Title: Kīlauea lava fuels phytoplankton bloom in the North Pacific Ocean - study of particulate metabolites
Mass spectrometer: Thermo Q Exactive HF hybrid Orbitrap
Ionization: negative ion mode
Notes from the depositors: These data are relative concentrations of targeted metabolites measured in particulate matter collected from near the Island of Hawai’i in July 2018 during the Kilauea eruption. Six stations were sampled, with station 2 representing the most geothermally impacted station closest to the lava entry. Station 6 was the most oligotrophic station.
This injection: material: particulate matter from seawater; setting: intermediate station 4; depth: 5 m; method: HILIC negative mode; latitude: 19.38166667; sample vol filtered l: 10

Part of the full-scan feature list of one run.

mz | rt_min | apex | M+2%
140.9647 | 2.68 | 6.7e4 | -
148.1123 | 2.68 | 6.4e4 | -
227.7609 | 2.71 | 1.4e5 | -
61.0037 | 2.71 | 1.3e5 | -
61.0081 | 2.71 | 8.4e4 | -
117.0183 | 2.71 | 6.2e4 | -
236.8708 | 2.71 | 6.0e4 | -
112.9982 | 2.72 | 1.2e5 | -
208.0612 | 2.72 | 8.7e4 | -
123.9011 | 2.74 | 2.2e5 | -
214.0804 | 2.75 | 2.7e5 | -
60.9665 | 2.75 | 1.3e5 | -
238.1087 | 2.75 | 7.9e4 | -
165.0186 | 2.75 | 5.6e4 | -
60.9475 | 2.77 | 1.8e5 | -
268.0716 | 2.77 | 1.5e5 | -
95.0240 | 2.79 | 7.2e4 | -
206.0464 | 2.79 | 6.8e4 | -
132.8669 | 2.80 | 6.3e4 | -
60.9670 | 2.82 | 1.2e5 | -
156.9433 | 2.82 | 6.2e4 | -
156.9958 | 2.83 | 1.1e5 | -
473.2833 | 2.83 | 1.1e5 | -
155.9462 | 2.83 | 9.4e4 | -
366.0357 | 2.83 | 7.5e4 | -
60.9794 | 2.85 | 9.1e4 | -
134.8640 | 2.85 | 4.6e4 | -
61.0103 | 2.86 | 1.1e5 | -
325.1847 | 2.86 | 9.3e4 | -
233.1546 | 2.86 | 7.7e4 | -
97.0284 | 2.86 | 5.6e4 | -
101.0232 | 2.86 | 5.2e4 | -
89.0233 | 2.88 | 9.9e4 | -
75.9934 | 2.88 | 7.8e4 | -
109.9410 | 2.88 | 5.8e4 | -
212.9374 | 2.89 | 8.7e4 | -
192.9108 | 2.89 | 7.6e4 | -
98.0236 | 2.89 | 6.4e4 | -
311.1688 | 2.91 | 9.0e4 | -
61.0170 | 2.93 | 2.2e5 | -
154.9979 | 2.93 | 1.3e5 | -
60.8694 | 2.94 | 3.1e5 | -
61.0044 | 2.94 | 1.0e5 | -
98.9547 | 2.96 | 1.1e5 | -
125.0346 | 2.99 | 2.0e5 | -
148.1123 | 2.99 | 6.2e4 | -
186.1131 | 3.00 | 2.5e5 | -
79.9561 | 3.00 | 1.3e5 | -
115.0390 | 3.00 | 7.4e4 | -
76.9902 | 3.00 | 7.3e4 | -
298.9569 | 3.03 | 1.0e5 | -
84.0079 | 3.03 | 1.0e5 | -
140.9647 | 3.03 | 8.1e4 | -
86.0236 | 3.03 | 6.0e4 | -
140.0094 | 3.05 | 1.8e5 | -
243.1603 | 3.05 | 1.3e5 | -
338.9100 | 3.05 | 1.3e5 | -
312.1712 | 3.05 | 1.0e5 | -
227.7594 | 3.05 | 8.8e4 | -
167.0533 | 3.05 | 5.9e4 | -
125.8991 | 3.07 | 2.2e5 | -
61.0170 | 3.07 | 2.1e5 | -
61.0094 | 3.07 | 8.6e4 | -
336.0798 | 3.07 | 7.9e4 | -
194.9395 | 3.07 | 6.9e4 | -
60.9670 | 3.08 | 1.1e5 | -
89.0232 | 3.08 | 8.8e4 | -
211.2817 | 3.08 | 5.8e4 | -
205.8670 | 3.10 | 2.2e5 | -
348.8700 | 3.10 | 1.6e5 | -
132.8669 | 3.10 | 1.0e5 | -
117.0183 | 3.10 | 6.4e4 | -
428.8373 | 3.11 | 3.4e5 | -
214.8325 | 3.11 | 1.9e5 | -
105.9349 | 3.11 | 1.2e5 | -
216.8301 | 3.11 | 9.7e4 | -
87.0076 | 3.11 | 7.0e4 | -
426.8392 | 3.13 | 3.5e5 | -
203.8687 | 3.13 | 2.9e5 | -
212.8344 | 3.13 | 1.9e5 | -
437.8032 | 3.13 | 9.0e4 | -
60.9783 | 3.13 | 8.7e4 | -
212.9375 | 3.13 | 7.7e4 | -
194.8680 | 3.13 | 6.4e4 | -
346.8723 | 3.14 | 2.5e5 | -
61.0270 | 3.14 | 2.0e5 | -
107.9331 | 3.14 | 6.2e4 | -
61.0093 | 3.16 | 1.3e5 | -
562.8746 | 3.17 | 2.0e5 | -
125.0234 | 3.19 | 5.9e4 | -
112.9846 | 3.20 | 7.0e4 | -
237.8714 | 3.22 | 7.7e4 | -
209.0453 | 3.24 | 2.9e5 | -
127.0027 | 3.24 | 1.5e5 | -
61.0103 | 3.24 | 1.2e5 | -
101.0233 | 3.24 | 8.7e4 | -
115.0390 | 3.24 | 8.6e4 | -
186.0375 | 3.24 | 8.0e4 | -
157.0499 | 3.24 | 6.0e4 | -
106.0400 | 3.25 | 3.3e5 | -
60.9671 | 3.25 | 1.5e5 | -
227.7554 | 3.25 | 1.3e5 | -
109.0397 | 3.25 | 1.1e5 | -
121.0753 | 3.25 | 6.2e4 | -
61.0270 | 3.27 | 1.9e5 | -
357.0622 | 3.27 | 1.5e5 | -
192.9109 | 3.27 | 9.1e4 | -
238.8700 | 3.27 | 8.9e4 | -
164.0347 | 3.28 | 1.1e5 | -
140.0095 | 3.30 | 2.4e5 | -
233.1546 | 3.30 | 7.4e4 | -
83.0239 | 3.31 | 2.5e5 | -
121.9817 | 3.31 | 7.4e4 | -
140.9647 | 3.31 | 6.3e4 | -
227.7518 | 3.33 | 8.6e4 | -
99.0077 | 3.35 | 6.3e4 | -
96.9837 | 3.36 | 9.3e4 | -
214.8327 | 3.36 | 8.0e4 | -
148.1124 | 3.36 | 7.4e4 | -
377.1427 | 3.38 | 1.4e5 | -
101.0233 | 3.38 | 8.1e4 | -
281.2489 | 3.38 | 7.6e4 | -
117.0548 | 3.38 | 5.6e4 | -
60.9567 | 3.39 | 2.2e5 | -
132.8669 | 3.39 | 6.2e4 | -
138.0188 | 3.41 | 1.1e5 | -
98.0237 | 3.41 | 9.9e4 | -
348.8701 | 3.41 | 7.9e4 | -
60.8694 | 3.42 | 2.2e5 | -
194.9965 | 3.42 | 1.1e5 | -
140.9647 | 3.42 | 6.9e4 | -
234.8722 | 3.44 | 7.9e4 | -
61.0361 | 3.45 | 1.5e5 | -
126.9519 | 3.45 | 1.2e5 | -
154.9922 | 3.45 | 9.7e4 | -
123.9011 | 3.47 | 3.0e5 | -
211.2814 | 3.47 | 4.7e4 | -
60.9668 | 3.48 | 1.8e5 | -
117.0910 | 3.48 | 7.5e4 | -
60.8693 | 3.50 | 2.7e5 | -
84.0079 | 3.50 | 8.4e4 | -
60.9571 | 3.52 | 1.5e5 | -
206.0465 | 3.52 | 9.0e4 | -
118.9259 | 3.52 | 7.2e4 | -
212.8727 | 3.52 | 5.7e4 | -
61.0270 | 3.53 | 1.8e5 | -
61.0106 | 3.53 | 9.3e4 | -
250.1452 | 3.53 | 8.9e4 | -
87.0076 | 3.53 | 7.8e4 | -
61.0170 | 3.55 | 2.1e5 | -
132.9834 | 3.56 | 1.0e5 | -
201.1243 | 3.56 | 9.0e4 | -
311.1692 | 3.56 | 8.8e4 | -
60.8694 | 3.58 | 2.6e5 | -
89.0233 | 3.58 | 9.2e4 | -
222.9915 | 3.58 | 7.8e4 | -
133.9908 | 3.59 | 2.2e5 | -
325.1850 | 3.59 | 7.6e4 | -
212.0174 | 3.61 | 6.7e4 | -
61.1147 | 3.63 | 3.7e5 | -
83.0239 | 3.63 | 2.1e5 | -
61.0040 | 3.64 | 1.1e5 | -
113.0234 | 3.64 | 7.4e4 | -
366.0359 | 3.64 | 6.3e4 | -
60.9794 | 3.66 | 1.1e5 | -
101.0233 | 3.66 | 7.2e4 | -
129.0548 | 3.67 | 9.1e4 | -
411.0905 | 3.67 | 7.8e4 | -
239.1130 | 3.67 | 6.6e4 | -
128.0343 | 3.67 | 5.0e4 | -
117.0183 | 3.69 | 5.6e4 | -
87.0440 | 3.70 | 3.6e5 | -
61.0358 | 3.70 | 1.5e5 | -
71.0126 | 3.70 | 1.1e5 | -
129.0911 | 3.70 | 7.3e4 | -
60.9475 | 3.72 | 1.8e5 | -
141.0740 | 3.72 | 1.5e5 | -
249.0984 | 3.73 | 2.1e5 | -
118.9259 | 3.73 | 6.4e4 | -
187.1085 | 3.73 | 5.5e4 | -
109.0397 | 3.75 | 1.5e5 | -
60.9738 | 3.75 | 1.4e5 | -
241.1444 | 3.75 | 7.3e4 | -
201.0766 | 3.75 | 5.3e4 | -
171.0659 | 3.77 | 1.2e5 | -
211.2818 | 3.77 | 7.4e4 | -
143.0341 | 3.78 | 9.4e4 | -
60.9748 | 3.78 | 8.9e4 | -
76.9902 | 3.78 | 6.6e4 | -
473.2832 | 3.80 | 1.4e5 | -
128.9409 | 3.80 | 6.8e4 | -
214.0812 | 3.81 | 2.8e5 | -
192.9109 | 3.81 | 6.0e4 | -
150.9216 | 3.83 | 3.0e5 | -
321.1197 | 3.83 | 8.0e4 | -
221.0819 | 3.84 | 2.0e5 | -
124.9905 | 3.84 | 8.6e4 | -
153.0186 | 3.86 | 1.1e5 | -
148.9236 | 3.87 | 3.1e5 | -
155.9462 | 3.87 | 8.7e4 | -
60.9667 | 3.89 | 1.7e5 | -
169.0692 | 3.91 | 1.1e5 | -
109.0649 | 3.91 | 7.8e4 | -
194.9396 | 3.91 | 7.8e4 | -
60.8695 | 3.94 | 3.5e5 | -
281.2491 | 3.94 | 9.7e4 | -
213.0737 | 3.97 | 2.4e5 | -
171.0293 | 3.98 | 1.3e5 | -
72.9919 | 3.98 | 1.0e5 | -
247.1393 | 4.00 | 3.7e5 | -
105.9349 | 4.02 | 7.8e4 | -
186.1131 | 4.03 | 2.9e5 | -
61.0170 | 4.03 | 2.4e5 | -
60.9672 | 4.03 | 1.2e5 | -
76.9902 | 4.03 | 7.5e4 | -
366.0363 | 4.03 | 6.2e4 | -
61.0270 | 4.05 | 1.9e5 | -
137.0348 | 4.05 | 1.7e5 | -
227.7516 | 4.05 | 1.3e5 | -
93.0447 | 4.06 | 1.2e5 | -
156.9957 | 4.06 | 7.1e4 | -
211.0625 | 4.06 | 6.1e4 | -
277.0104 | 4.08 | 1.5e5 | -
97.0284 | 4.08 | 7.8e4 | -
192.0523 | 4.09 | 2.4e5 | -
283.6295 | 4.09 | 9.6e4 | -
192.9123 | 4.09 | 8.1e4 | -
60.9739 | 4.11 | 1.2e5 | -
134.8938 | 4.11 | 8.9e4 | -
138.0188 | 4.11 | 7.5e4 | -
143.0706 | 4.11 | 6.5e4 | -
211.2817 | 4.12 | 8.4e4 | -
82.0399 | 4.12 | 8.1e4 | -
89.0233 | 4.14 | 1.0e5 | -
61.0270 | 4.15 | 1.8e5 | -
61.0051 | 4.15 | 1.1e5 | -
72.9920 | 4.15 | 9.5e4 | -
123.9011 | 4.17 | 3.0e5 | -
112.9705 | 4.17 | 8.9e4 | -
98.0237 | 4.17 | 8.8e4 | -
154.0866 | 4.19 | 1.4e5 | -
79.9562 | 4.19 | 1.1e5 | -
426.8393 | 4.20 | 2.5e5 | -
141.0007 | 4.20 | 2.1e5 | -
125.8990 | 4.20 | 1.7e5 | -
107.0352 | 4.20 | 1.4e5 | -
60.9572 | 4.20 | 1.1e5 | -
118.9259 | 4.20 | 6.6e4 | -
95.9512 | 4.22 | 1.4e5 | -
60.9789 | 4.22 | 1.0e5 | -
311.1692 | 4.22 | 8.7e4 | -
250.1452 | 4.22 | 8.2e4 | -
214.8327 | 4.22 | 6.8e4 | -
428.8375 | 4.23 | 1.9e5 | -
105.9349 | 4.23 | 1.1e5 | -
112.9982 | 4.25 | 9.2e4 | -
101.0233 | 4.25 | 5.2e4 | -
205.8671 | 4.26 | 9.2e4 | -
132.9835 | 4.26 | 8.1e4 | -
61.0271 | 4.28 | 1.9e5 | -
203.8687 | 4.28 | 1.3e5 | -
265.1485 | 4.28 | 9.5e4 | -
60.9743 | 4.29 | 1.3e5 | -
206.1629 | 4.31 | 8.7e4 | -
97.0284 | 4.34 | 8.7e4 | -
140.9648 | 4.34 | 6.2e4 | -
227.7487 | 4.36 | 1.3e5 | -
212.8343 | 4.36 | 9.0e4 | -
346.8724 | 4.37 | 1.4e5 | -
190.0176 | 4.37 | 1.1e5 | -
194.9397 | 4.39 | 5.9e4 | -
60.9739 | 4.40 | 1.0e5 | -
128.0343 | 4.40 | 6.0e4 | -
117.0183 | 4.40 | 5.5e4 | -
206.0465 | 4.42 | 8.1e4 | -
321.1198 | 4.43 | 8.3e4 | -
153.0549 | 4.43 | 6.3e4 | -
185.0120 | 4.45 | 8.4e4 | -
292.8920 | 4.45 | 7.2e4 | -
137.0266 | 4.47 | 7.2e4 | -
60.9664 | 4.48 | 9.9e4 | -
143.0705 | 4.48 | 6.3e4 | -
256.0862 | 4.50 | 1.2e5 | -
171.0658 | 4.50 | 7.2e4 | -
109.0397 | 4.51 | 2.2e5 | -
348.8699 | 4.51 | 1.3e5 | -
156.9434 | 4.51 | 1.0e5 | -
210.9317 | 4.51 | 6.7e4 | -
83.0239 | 4.53 | 3.4e5 | -
76.9902 | 4.53 | 8.9e4 | -
61.0041 | 4.53 | 8.5e4 | -
235.9538 | 4.54 | 1.1e5 | -
134.8938 | 4.54 | 8.2e4 | -
61.0274 | 4.56 | 1.9e5 | -
366.0359 | 4.56 | 8.2e4 | -
132.8670 | 4.56 | 6.6e4 | -
61.0270 | 4.57 | 1.9e5 | -
106.9798 | 4.57 | 9.1e4 | -
250.1452 | 4.57 | 7.9e4 | -
152.0379 | 4.59 | 1.7e5 | -
265.1484 | 4.59 | 1.1e5 | -
75.9934 | 4.59 | 8.4e4 | -
113.0234 | 4.62 | 6.3e4 | -
170.0817 | 4.62 | 5.3e4 | -
60.9668 | 4.65 | 1.4e5 | -
206.1630 | 4.65 | 6.1e4 | -
222.0439 | 4.65 | 5.6e4 | -
96.9764 | 4.67 | 3.4e5 | -
234.8722 | 4.67 | 6.6e4 | -
226.1085 | 4.67 | 6.4e4 | -
227.7516 | 4.68 | 1.3e5 | -
124.9905 | 4.68 | 8.4e4 | -
87.0076 | 4.70 | 1.4e5 | -
132.9833 | 4.70 | 8.2e4 | -
98.0237 | 4.71 | 7.2e4 | -
214.0809 | 4.73 | 3.5e5 | -
115.0391 | 4.73 | 1.5e5 | -
311.1692 | 4.73 | 8.7e4 | -
238.8702 | 4.73 | 6.7e4 | -
140.0096 | 4.74 | 1.4e5 | -
129.0548 | 4.74 | 9.3e4 | -
240.8709 | 4.76 | 1.3e5 | -
212.8725 | 4.76 | 8.7e4 | -
157.0500 | 4.76 | 6.7e4 | -
103.0390 | 4.78 | 2.6e5 | -
61.0045 | 4.78 | 1.2e5 | -
272.8839 | 4.78 | 1.2e5 | -
84.0079 | 4.78 | 9.4e4 | -
205.8672 | 4.78 | 7.6e4 | -
258.1464 | 4.78 | 6.9e4 | -
76.9902 | 4.78 | 6.8e4 | -
61.0094 | 4.79 | 1.3e5 | -
134.8937 | 4.79 | 6.0e4 | -
138.0188 | 4.81 | 1.1e5 | -
96.9764 | 4.82 | 3.4e5 | -
212.9374 | 4.82 | 7.8e4 | -
156.9958 | 4.84 | 7.5e4 | -
156.9432 | 4.84 | 7.0e4 | -
310.9026 | 4.84 | 6.6e4 | -
213.0121 | 4.85 | 7.7e4 | -
60.9475 | 4.87 | 1.8e5 | -
117.0183 | 4.87 | 6.3e4 | -
239.1132 | 4.88 | 7.2e4 | -
173.0451 | 4.88 | 6.0e4 | -
94.0287 | 4.90 | 1.1e5 | -
280.2650 | 4.91 | 1.4e5 | -
112.9982 | 4.91 | 8.5e4 | -
60.9739 | 4.93 | 1.1e5 | -
194.0757 | 4.95 | 2.1e5 | -
366.0356 | 4.95 | 1.2e5 | -
292.8920 | 4.95 | 9.2e4 | -
140.9648 | 4.95 | 9.1e4 | -
411.0904 | 4.96 | 1.1e5 | -
148.1125 | 4.96 | 7.0e4 | -
107.0352 | 4.98 | 3.3e5 | -
109.0397 | 4.98 | 2.6e5 | -
132.0558 | 4.98 | 1.7e5 | -
82.0399 | 4.98 | 1.6e5 | -
155.9462 | 4.99 | 9.8e4 | -
194.9397 | 4.99 | 5.6e4 | -
232.9248 | 5.01 | 1.6e5 | -
61.0094 | 5.01 | 1.3e5 | -
61.0042 | 5.01 | 1.1e5 | -
60.9746 | 5.01 | 8.7e4 | -
156.9433 | 5.01 | 7.1e4 | -
192.9110 | 5.01 | 7.0e4 | -
208.9344 | 5.02 | 1.5e5 | -
185.0032 | 5.02 | 7.5e4 | -
173.9570 | 5.04 | 1.7e5 | -
357.0624 | 5.05 | 1.6e5 | -
164.0347 | 5.05 | 1.1e5 | -
112.0507 | 5.05 | 5.5e4 | -
174.9541 | 5.07 | 1.2e5 | -
210.9316 | 5.07 | 8.2e4 | -
103.0390 | 5.10 | 1.8e5 | -
117.0911 | 5.12 | 6.0e4 | -
101.0232 | 5.13 | 8.7e4 | -
188.9050 | 5.15 | 1.2e5 | -
61.0012 | 5.16 | 3.0e5 | -
60.9670 | 5.16 | 1.5e5 | -
440.8065 | 5.16 | 1.0e5 | -
73.0283 | 5.18 | 3.2e5 | -
438.8080 | 5.18 | 2.4e5 | -
217.8358 | 5.18 | 2.4e5 | -
360.7152 | 5.20 | 9.9e4 | -
226.8302 | 5.20 | 9.9e4 | -
105.9349 | 5.20 | 4.9e4 | -
60.8694 | 5.21 | 3.0e5 | -
141.0007 | 5.21 | 2.1e5 | -
443.6447 | 5.21 | 1.7e5 | -
300.8707 | 5.21 | 1.6e5 | -
362.7151 | 5.21 | 7.5e4 | -
260.1297 | 5.21 | 5.3e4 | -
60.9571 | 5.23 | 1.6e5 | -
378.8483 | 5.23 | 7.4e4 | -
272.8840 | 5.23 | 5.9e4 | -
61.0359 | 5.24 | 1.4e5 | -
224.8035 | 5.26 | 2.2e5 | -
226.8010 | 5.26 | 1.2e5 | -
84.0079 | 5.26 | 9.3e4 | -
